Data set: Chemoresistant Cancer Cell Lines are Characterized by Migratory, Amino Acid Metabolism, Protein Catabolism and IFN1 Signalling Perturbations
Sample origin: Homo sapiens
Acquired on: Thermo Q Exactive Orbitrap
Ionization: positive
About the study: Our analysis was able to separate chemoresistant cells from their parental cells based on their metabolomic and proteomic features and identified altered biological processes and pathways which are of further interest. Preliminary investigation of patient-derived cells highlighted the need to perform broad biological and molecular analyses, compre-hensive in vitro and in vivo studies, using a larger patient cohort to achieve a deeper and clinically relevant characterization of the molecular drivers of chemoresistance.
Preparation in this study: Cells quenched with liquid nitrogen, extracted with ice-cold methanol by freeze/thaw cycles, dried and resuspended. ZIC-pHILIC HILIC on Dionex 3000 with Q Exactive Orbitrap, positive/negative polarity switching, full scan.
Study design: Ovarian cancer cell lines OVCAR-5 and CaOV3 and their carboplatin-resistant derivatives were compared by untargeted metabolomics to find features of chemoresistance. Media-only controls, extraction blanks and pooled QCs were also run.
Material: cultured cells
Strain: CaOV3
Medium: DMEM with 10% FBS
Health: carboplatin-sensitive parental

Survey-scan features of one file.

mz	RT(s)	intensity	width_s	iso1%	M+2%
190.0860	585	6.3e6	19	-	-
122.0876	585	3.6e6	22	-	-
166.0427	585	3.0e6	6	-	-
104.0577	585	2.7e6	17	-	-
121.0649	585	2.0e6	19	-	-
208.1160	585	1.8e6	12	-	-
144.0807	586	4.3e6	23	-	-
104.0621	586	3.0e6	22	-	-
120.1159	586	2.9e6	14	-	-
120.0631	586	2.7e6	18	-	-
119.0730	586	2.2e6	22	-	-
579.1417	586	1.0e6	6	-	-
120.0976	587	6.0e6	5	-	-
120.0661	587	5.0e6	10	-	-
129.1047	587	3.9e6	18	-	-
166.0357	587	3.7e6	5	-	-
414.0606	587	3.2e6	14	-	-
262.1648	587	3.9e6	51	-	-
294.1720	587	1.8e6	14	-	-
144.9635	587	1.5e6	14	-	-
384.1768	588	2.5e6	29	-	-
166.1461	589	5.2e6	7	-	-
166.0509	589	2.9e6	6	-	-
375.2385	589	1.5e6	10	-	-
184.1187	589	1.5e6	6	-	-
523.1735	589	1.3e6	11	-	-
269.0745	589	1.2e6	5	-	-
188.0684	590	5.3e6	22	-	-
120.1165	590	2.0e6	9	-	-
455.3497	590	2.0e6	30	-	-
353.1475	590	1.1e6	9	-	-
303.0710	591	1.8e6	13	-	-
378.1771	591	1.1e6	10	-	-
332.1104	591	1.1e6	5	-	-
144.1023	592	5.1e6	17	-	-
733.5551	593	1.3e6	22	-	-
120.0473	593	1.3e6	5	-	-
214.1001	593	1.2e6	20	-	-
144.9938	594	2.0e6	6	-	-
681.5157	594	1.9e6	59	-	-
